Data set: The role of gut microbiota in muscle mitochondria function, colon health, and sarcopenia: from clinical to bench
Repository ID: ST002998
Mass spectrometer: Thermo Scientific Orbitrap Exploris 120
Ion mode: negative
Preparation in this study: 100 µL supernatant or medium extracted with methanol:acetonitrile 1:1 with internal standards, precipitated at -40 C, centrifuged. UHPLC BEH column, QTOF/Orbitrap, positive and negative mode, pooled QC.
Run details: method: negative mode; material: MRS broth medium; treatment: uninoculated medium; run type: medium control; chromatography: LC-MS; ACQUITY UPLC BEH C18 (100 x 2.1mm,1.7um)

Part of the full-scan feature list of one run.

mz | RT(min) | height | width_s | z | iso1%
217.0 | 0.23 | 3.4e6 | 3 | 1 | 8
201.0 | 0.23 | 2.8e6 | 3 | - | -
187.0 | 0.25 | 2.4e7 | 3 | 1 | 8
265.1 | 0.25 | 9.4e6 | 3 | 1 | 13
293.2 | 0.25 | 3.2e6 | 3 | - | -
311.2 | 0.26 | 6.2e7 | 6 | 1 | 18
325.2 | 0.26 | 6.2e7 | 3 | 1 | 20
339.2 | 0.26 | 4.1e7 | 3 | 1 | 21
297.2 | 0.26 | 2.1e7 | 2 | 1 | 17
311.2 | 0.27 | 3.8e7 | 3 | 1 | 30
309.0 | 0.27 | 1.9e6 | 3 | - | -
165.0 | 0.28 | 4.6e6 | 3 | - | -
223.0 | 0.28 | 3.8e6 | 3 | - | -
189.1 | 0.29 | 1.4e7 | 3 | 1 | 8
127.0 | 0.29 | 9.6e6 | 3 | 1 | 9
242.2 | 0.29 | 4.6e6 | 4 | - | -
158.1 | 0.30 | 3.2e7 | 3 | 1 | 12
239.1 | 0.30 | 1.0e7 | 3 | 1 | 14
417.3 | 0.30 | 3.6e6 | 4 | 1 | 25
195.1 | 0.30 | 3.3e6 | 3 | - | -
389.3 | 0.30 | 3.1e6 | 2 | 1 | 25
194.0 | 0.31 | 8.8e6 | 3 | 1 | 5
144.0 | 0.31 | 7.0e6 | 2 | 1 | 10
83.0 | 0.31 | 4.4e6 | 3 | - | -
182.0 | 0.31 | 3.7e6 | 3 | - | -
473.2 | 0.31 | 3.3e6 | 3 | - | -
821.5 | 0.31 | 2.0e6 | 2 | 1 | 52
111.0 | 0.32 | 3.3e7 | 3 | - | -
121.0 | 0.32 | 9.4e6 | 3 | 1 | 7
228.1 | 0.32 | 6.3e6 | 2 | 1 | 11
231.1 | 0.32 | 6.0e6 | 3 | - | -
293.2 | 0.32 | 4.6e6 | 2 | 1 | 15
137.0 | 0.32 | 3.1e6 | 2 | - | -
184.1 | 0.32 | 2.7e6 | 2 | - | -
244.1 | 0.32 | 2.5e6 | 3 | 1 | 13
278.1 | 0.32 | 2.4e6 | 3 | - | -
166.0 | 0.32 | 2.0e6 | 3 | - | -
237.0 | 0.32 | 1.9e6 | 3 | - | -
198.2 | 0.32 | 1.9e6 | 2 | - | -
281.2 | 0.33 | 1.6e8 | 3 | 1 | 20
255.2 | 0.33 | 3.3e7 | 3 | 1 | 17
279.2 | 0.33 | 1.4e7 | 3 | 1 | 19
253.2 | 0.33 | 1.3e7 | 3 | 1 | 14
157.1 | 0.33 | 6.7e6 | 3 | - | -
227.2 | 0.33 | 5.5e6 | 3 | - | -
297.2 | 0.33 | 3.9e6 | 3 | 1 | 16
267.2 | 0.33 | 3.1e6 | 3 | 1 | 17
199.2 | 0.33 | 2.7e6 | 3 | - | -
997.6 | 0.33 | 2.5e6 | 3 | 1 | 51
269.2 | 0.33 | 2.4e6 | 3 | 1 | 20
909.6 | 0.33 | 2.2e6 | 3 | 1 | 51
953.6 | 0.33 | 2.2e6 | 3 | 1 | 50
309.3 | 0.33 | 2.1e6 | 3 | 1 | 22
200.1 | 0.33 | 1.9e6 | 5 | - | -
1041.7 | 0.33 | 1.9e6 | 3 | 1 | 54
147.0 | 0.35 | 3.1e6 | 3 | - | -
225.1 | 0.36 | 8.5e6 | 3 | 1 | 12
259.1 | 0.37 | 2.5e7 | 4 | 1 | 16
195.0 | 0.41 | 3.1e6 | 3 | - | -
281.2 | 0.42 | 1.4e8 | 3 | 1 | 20
413.3 | 0.42 | 2.6e7 | 3 | 1 | 28
279.2 | 0.42 | 1.2e7 | 3 | 1 | 19
124.0 | 0.42 | 5.3e6 | 3 | - | -
463.3 | 0.42 | 2.9e6 | 3 | - | -
267.2 | 0.42 | 2.8e6 | 3 | - | -
269.2 | 0.42 | 2.5e6 | 3 | - | -
165.0 | 0.42 | 2.5e6 | 3 | - | -
255.2 | 0.43 | 3.7e7 | 2 | 1 | 16
181.1 | 0.43 | 2.0e7 | 3 | 1 | 10
387.3 | 0.43 | 1.9e7 | 3 | - | -
191.1 | 0.43 | 1.6e7 | 3 | 1 | 7
253.2 | 0.43 | 1.4e7 | 3 | 1 | 17
227.2 | 0.43 | 9.3e6 | 3 | - | -
151.0 | 0.43 | 6.5e6 | 3 | - | -
385.3 | 0.43 | 6.0e6 | 3 | 1 | 23
189.0 | 0.43 | 4.7e6 | 4 | - | -
411.3 | 0.43 | 4.5e6 | 2 | - | -
359.2 | 0.43 | 4.5e6 | 3 | 1 | 18
241.2 | 0.43 | 2.2e6 | 3 | - | -
277.1 | 0.43 | 1.9e6 | 3 | - | -
107.1 | 0.43 | 1.9e6 | 2 | - | -
242.1 | 0.44 | 1.1e7 | 3 | 1 | 11
108.0 | 0.44 | 8.4e6 | 3 | - | -
199.2 | 0.44 | 7.5e6 | 2 | - | -
156.0 | 0.44 | 5.5e6 | 3 | - | -
297.2 | 0.44 | 5.5e6 | 2 | 1 | 20
198.1 | 0.44 | 3.8e6 | 3 | - | -
331.2 | 0.44 | 3.0e6 | 3 | 1 | 24
94.0 | 0.44 | 2.4e6 | 3 | - | -
150.1 | 0.44 | 2.2e6 | 3 | - | -
276.1 | 0.44 | 2.1e6 | 3 | - | -
83.0 | 0.44 | 2.1e6 | 3 | - | -
429.3 | 0.44 | 2.0e6 | 3 | 1 | 23
295.2 | 0.44 | 1.9e6 | 3 | 1 | 18
262.1 | 0.44 | 1.9e6 | 3 | - | -
126.0 | 0.44 | 1.9e6 | 3 | - | -
228.1 | 0.46 | 1.8e7 | 3 | 1 | 12
293.2 | 0.46 | 9.0e6 | 3 | - | -
184.1 | 0.46 | 6.6e6 | 3 | - | -
171.1 | 0.46 | 3.7e6 | 3 | - | -
